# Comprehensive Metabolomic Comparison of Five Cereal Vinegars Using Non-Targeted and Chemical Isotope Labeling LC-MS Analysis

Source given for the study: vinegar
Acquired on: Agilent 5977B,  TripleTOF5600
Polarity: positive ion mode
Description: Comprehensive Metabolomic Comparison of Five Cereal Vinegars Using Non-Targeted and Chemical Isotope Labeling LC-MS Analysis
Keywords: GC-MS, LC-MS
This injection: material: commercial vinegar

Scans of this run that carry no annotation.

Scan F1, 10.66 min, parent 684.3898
 Product m/z    Rel. Int.
     70.0689         0.05
     86.0992         0.04
    187.1092         0.21
    213.1647         0.07
    215.1005         0.12
    258.1400         0.08
    267.0038         0.05
    328.1812         0.22
    357.2216         0.04
    361.1320         0.04
    399.2362         0.14
    427.2536         0.31
    427.2741         0.04
    429.0895         0.07
    453.2804         0.06
    470.2948         0.09
    498.2881         0.72
    684.3825         1.00

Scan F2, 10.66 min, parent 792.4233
 Product m/z    Rel. Int.
    147.0775         0.08
    169.1326         0.22
    197.1256         0.09
    226.1183         0.10
    244.1280         1.00
    337.1488         0.15
    355.1566         0.05
    357.2105         0.11
    372.1891         0.43
    408.2195         0.13
    408.2386         0.06
    436.2215         0.48
    485.2646         0.07
    549.3004         0.52
    553.3147         0.07
    553.3411         0.12
    646.3460         0.05
    792.4227         0.90

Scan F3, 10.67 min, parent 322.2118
 Product m/z    Rel. Int.
     69.0671         0.02
    120.0783         0.01
    122.0883         0.01
    135.0891         0.02
    149.1043         0.11
    150.1098         0.03
    151.1191         0.12
    163.1206         0.23
    164.1331         0.11
    191.1105         0.03
    191.1228         0.05
    209.1309         0.07
    216.1046         0.02
    276.1172         0.04
    276.2052         0.83
    304.1893         0.04
    322.2122         1.00

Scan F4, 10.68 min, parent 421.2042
 Product m/z    Rel. Int.
    136.0759         0.05
    151.0384         0.04
    190.0583         0.07
    201.0651         0.06
    203.0973         0.06
    209.0555         0.20
    231.1026         0.07
    246.1064         0.11
    262.1134         0.09
    262.1347         0.07
    263.1049         0.17
    264.0599         0.07
    269.1135         0.06
    277.1148         0.04
    289.1201         0.17
    308.1164         1.00
    322.1871         0.08
    380.1486         0.21

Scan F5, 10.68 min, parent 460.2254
 Product m/z    Rel. Int.
     72.0843         0.01
     86.0966         0.04
    157.1326         0.05
    160.1360         0.03
    231.0768         0.02
    231.1620         0.08
    242.1422         0.03
    249.0854         0.03
    249.0932         0.04
    250.0898         0.02
    285.1671         0.06
    301.1137         0.01
    316.1651         0.05
    317.1636         0.05
    345.1535         0.03
    362.1528         0.07
    363.1790         0.16
    460.2201         1.00

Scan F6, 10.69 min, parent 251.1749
 Product m/z    Rel. Int.
     54.0367         0.01
     93.0700         0.01
     95.0604         0.19
     96.0671         0.02
    110.0981         0.02
    121.0735         0.03
    135.0902         0.08
    136.0984         0.02
    137.1059         0.55
    147.0909         0.03
    148.0946         0.01
    149.1044         0.11
    150.1146         0.02
    163.1195         0.09
    176.0922         0.03
    190.1440         0.02
    205.1672         0.11
    251.1732         1.00

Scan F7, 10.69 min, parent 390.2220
 Product m/z    Rel. Int.
     70.0699         0.04
     72.0474         0.09
     86.0976         0.42
    101.0708         0.03
    117.0634         0.05
    118.0483         0.24
    144.1013         0.10
    145.0558         0.04
    156.0806         0.03
    185.1348         0.03
    231.1321         1.00
    252.9681         0.03
    259.1252         0.09
    269.0027         0.11
    310.2200         0.04
    357.0625         0.05
    357.0857         0.03
    372.2042         0.06

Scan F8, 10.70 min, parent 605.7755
 Product m/z    Rel. Int.
    101.0751         0.25
    130.0547         0.33
    147.0734         0.68
    181.0920         0.22
    191.0807         0.29
    208.1139         0.30
    209.0938         0.24
    226.1213         0.37
    239.1149         0.26
    240.1026         0.29
    244.1196         0.26
    244.1358         0.65
    245.1061         0.55
    245.1200         1.00
    337.1430         0.30
    465.2067         0.27
    576.2289         0.30
    594.2324         0.20

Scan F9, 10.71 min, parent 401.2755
 Product m/z    Rel. Int.
     55.0586         0.13
     72.0830         0.98
     86.0995         0.07
    116.0733         0.11
    143.1171         0.65
    145.0267         0.06
    153.0267         0.06
    167.0690         0.15
    171.1143         0.77
    185.1658         0.06
    230.1542         0.08
    231.1681         1.00
    241.1508         0.15
    263.0598         0.08
    270.1581         0.11
    270.1883         0.20
    374.1140         0.10
    383.1483         0.29

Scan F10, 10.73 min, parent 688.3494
 Product m/z    Rel. Int.
    268.0829         0.01
    316.1566         0.06
    316.1684         0.01
    342.1584         0.05
    343.1685         0.03
    362.1505         0.01
    362.1607         0.08
    362.1800         0.02
    452.1965         0.02
    459.1818         0.08
    459.2187         1.00
    573.2854         0.06
    670.2063         0.01
    670.2611         0.03
    688.3499         0.07

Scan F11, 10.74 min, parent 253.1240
 Product m/z    Rel. Int.
     70.0655         0.22
     81.0684         0.19
     96.0731         0.31
    119.0795         0.35
    128.1112         0.24
    137.1125         0.12
    138.1154         1.00
    139.0261         0.38
    139.0338         0.25
    139.0428         0.38
    140.0414         0.88
    165.0902         0.14
    235.0659         0.49

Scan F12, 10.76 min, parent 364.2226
 Product m/z    Rel. Int.
     55.0580         0.16
     70.0674         0.04
     72.0823         1.00
    120.0808         0.11
    137.0581         0.04
    154.0813         0.06
    164.0708         0.02
    166.0879         0.15
    171.1481         0.82
    195.0712         0.03
    199.1463         0.28
    244.1315         0.03
    251.1373         0.39
    265.1556         0.21
    272.0860         0.03
    300.1382         0.03
    346.2079         0.02
    364.2203         0.89

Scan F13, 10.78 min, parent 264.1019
 Product m/z    Rel. Int.
     56.9675         0.25
     70.0666         0.52
     91.0556         0.66
    103.0501         0.35
    120.0836         0.62
    125.0693         0.26
    134.9870         0.32
    136.0060         0.89
    142.0395         0.52
    153.0628         0.31
    159.0116         0.53
    163.0169         0.56
    172.1140         0.42
    190.0595         0.49
    191.0035         0.30
    218.0724         0.41
    245.1302         1.00
    256.0598         0.35

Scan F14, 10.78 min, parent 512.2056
 Product m/z    Rel. Int.
    133.9901         0.03
    153.0199         0.03
    154.0158         0.08
    154.0532         0.20
    166.0548         0.02
    170.0469         0.02
    172.0672         0.02
    222.0800         0.06
    224.0942         0.06
    242.1027         0.02
    250.0656         0.02
    250.0793         0.09
    252.1134         0.02
    267.1113         0.03
    268.0845         1.00
    283.1549         0.02
    286.0973         0.07
    512.2048         0.38

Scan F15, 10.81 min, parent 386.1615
 Product m/z    Rel. Int.
     70.0674         0.10
     91.0551         0.05
    120.0825         0.07
    142.0424         0.05
    144.1012         0.11
    153.0606         0.04
    190.0567         0.05
    217.1321         0.05
    245.1285         0.18
    263.2627         0.08
    264.1018         0.68
    271.0529         0.06
    283.0730         1.00
    284.0768         0.08
    299.0461         0.83
    301.0609         0.08
    317.0600         0.06
    345.0493         0.14

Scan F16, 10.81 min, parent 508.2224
 Product m/z    Rel. Int.
     70.0674         0.03
    120.0812         0.05
    153.0665         0.02
    154.0733         0.02
    185.0890         0.02
    190.0589         0.02
    201.1342         0.02
    201.1463         0.02
    217.1337         0.03
    227.1175         0.02
    245.1313         0.18
    263.0179         0.01
    263.2703         0.04
    264.1030         1.00
    281.0686         0.04
    283.0753         0.74
    284.0824         0.02
    490.1469         0.04

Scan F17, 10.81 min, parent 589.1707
 Product m/z    Rel. Int.
     70.0669         0.08
    129.0639         0.04
    147.0745         0.05
    209.0896         0.04
    240.1008         0.06
    244.1283         0.23
    263.1365         0.25
    299.0469         1.00
    301.0638         0.05
    337.1551         0.12
    345.0511         0.44
    350.1689         0.09
    354.1712         0.05
    465.2092         0.11
    470.2388         0.06
    543.1671         0.23
    544.2711         0.09
    571.2421         0.05

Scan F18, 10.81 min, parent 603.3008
 Product m/z    Rel. Int.
     70.0676         0.19
     86.0989         0.03
    120.0813         0.33
    166.0857         1.00
    181.0966         0.48
    209.0922         0.55
    215.1388         0.08
    230.1387         0.16
    243.1359         0.10
    263.1367         0.08
    323.1091         0.05
    356.1525         0.07
    359.0821         0.03
    374.1700         1.00
    374.2088         0.10
    374.2414         0.03
    459.2131         0.05
    603.3082         0.04

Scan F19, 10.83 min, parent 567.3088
 Product m/z    Rel. Int.
     70.0676         0.09
     72.0824         0.02
    115.0847         0.01
    130.0514         0.05
    147.0765         0.13
    183.1542         0.02
    198.1199         0.02
    211.1383         0.01
    226.1179         0.03
    227.1056         0.08
    244.1298         1.00
    305.0521         0.02
    327.2086         0.05
    338.2043         0.05
    342.2495         0.03
    343.1984         0.02
    393.2355         0.01
    549.1841         0.04

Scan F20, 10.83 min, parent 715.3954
 Product m/z    Rel. Int.
     70.0677         0.04
    183.1478         0.28
    211.1432         0.23
    226.1172         0.07
    227.1201         0.07
    229.1532         0.04
    245.1775         0.03
    341.1824         0.08
    342.1885         0.05
    342.2385         1.00
    355.1522         0.03
    356.1654         0.04
    361.1910         0.02
    430.0828         0.02
    489.2291         0.03
    600.3123         0.04
    600.3355         0.02
    674.2184         0.02

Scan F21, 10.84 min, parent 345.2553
 Product m/z    Rel. Int.
     72.0823         0.09
     73.0878         0.05
     86.0991         0.19
     87.1019         0.05
     91.0542         0.06
    150.9889         0.03
    166.9920         0.03
    185.1664         0.12
    186.1676         0.13
    206.9781         0.03
    213.1625         0.03
    214.1637         0.06
    216.0534         0.04
    243.0574         0.04
    271.0517         0.06
    299.0462         1.00
    301.0615         0.07
    317.0541         0.03

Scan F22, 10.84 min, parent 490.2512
 Product m/z    Rel. Int.
     70.0676         0.08
     71.0723         0.01
    120.0827         0.11
    121.0852         0.05
    131.0483         0.01
    153.0661         0.01
    154.0724         0.06
    155.0790         0.04
    166.0905         0.02
    172.1116         0.03
    173.1142         0.03
    217.1345         0.05
    218.1359         0.05
    245.1285         0.63
    246.1317         1.00
    246.1615         0.01
    398.1224         0.01
    417.1720         0.01

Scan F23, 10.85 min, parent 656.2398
 Product m/z    Rel. Int.
    186.0252         0.04
    188.0392         0.07
    204.0299         0.02
    228.0709         0.03
    247.0415         0.10
    257.1032         0.02
    265.0492         0.06
    279.0352         0.02
    301.0888         0.02
    339.0979         0.08
    350.1155         0.06
    368.1279         0.13
    384.1199         0.02
    394.1083         0.55
    412.1185         1.00
    412.1685         0.02
    430.1342         0.02
    656.2425         0.36

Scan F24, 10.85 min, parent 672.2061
 Product m/z    Rel. Int.
    191.0809         0.06
    215.1373         0.03
    235.0112         0.03
    237.0280         0.05
    237.0400         0.04
    265.0240         0.27
    280.0405         0.04
    281.0203         0.22
    299.0433         0.09
    301.0632         0.04
    339.1596         0.04
    384.1027         0.22
    428.0899         1.00
    464.1250         0.12
    474.2386         0.04
    507.1328         0.30
    654.2737         0.05
    672.2134         0.28

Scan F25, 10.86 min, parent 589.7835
 Product m/z    Rel. Int.
     70.0682         0.20
    147.0777         0.26
    181.0987         0.22
    198.1260         0.16
    207.0958         0.18
    209.0925         0.25
    226.1215         0.26
    244.1270         1.00
    245.1328         0.19
    257.1370         0.14
    300.0564         0.18
    337.1550         0.28
    338.1462         0.14
    354.1864         0.32
    355.1823         0.18
    465.2133         0.56
    470.2459         0.14
    562.2695         0.32

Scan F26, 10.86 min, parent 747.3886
 Product m/z    Rel. Int.
     70.0675         0.07
     84.0473         0.01
    120.0815         0.25
    131.0497         0.01
    149.0609         0.02
    166.0868         1.00
    181.0975         0.42
    209.0929         0.59
    215.1398         0.02
    242.1499         0.02
    243.1345         0.05
    263.1376         0.06
    310.1530         0.02
    328.1665         0.02
    356.1632         0.10
    373.2455         0.02
    374.1720         0.68

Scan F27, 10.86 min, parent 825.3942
 Product m/z    Rel. Int.
    147.0771         0.04
    226.1182         0.18
    227.1192         0.09
    244.1281         0.31
    245.1298         0.14
    262.1548         0.07
    263.1564         0.04
    373.1842         0.14
    374.1892         0.13
    452.2105         0.11
    453.2133         0.09
    469.2373         0.18
    470.2390         0.26
    471.2408         0.10
    581.2646         0.10
    582.2686         0.52
    617.3000         0.15
    825.3881         1.00

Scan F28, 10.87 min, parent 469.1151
 Product m/z    Rel. Int.
    139.9791         0.05
    153.9964         0.13
    155.9724         0.08
    181.0993         0.08
    191.0799         0.19
    197.1303         0.08
    209.0029         0.12
    235.0132         0.21
    237.0213         0.05
    237.0348         0.19
    243.1306         0.16
    263.0074         0.05
    265.0275         0.49
    281.0184         0.70
    355.0763         0.09
    382.0759         0.18
    384.0935         0.33
    428.0930         1.00

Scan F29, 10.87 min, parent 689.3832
 Product m/z    Rel. Int.
     70.0648         0.03
     86.0981         0.10
    132.0995         0.03
    132.1077         0.03
    157.1327         0.61
    166.0867         0.07
    181.1035         0.06
    185.1297         0.68
    205.0481         0.05
    245.1872         0.09
    298.2140         0.02
    316.2214         1.00
    374.1738         0.09
    383.0851         0.07
    396.1578         0.11
    399.1140         0.04
    431.1546         0.04
    502.7049         0.07

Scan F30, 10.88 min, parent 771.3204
 Product m/z    Rel. Int.
    231.0746         0.05
    232.0759         0.04
    233.0775         0.02
    249.0828         0.08
    250.0861         0.05
    251.0828         0.02
    301.1610         0.01
    370.1408         0.01
    380.1080         0.02
    395.8727         0.03
    395.8929         0.01
    396.1531         0.79
    397.1562         1.00
    398.1565         0.79
    398.2062         0.03
    545.1893         0.02
    563.2036         0.13
    771.3185         0.21
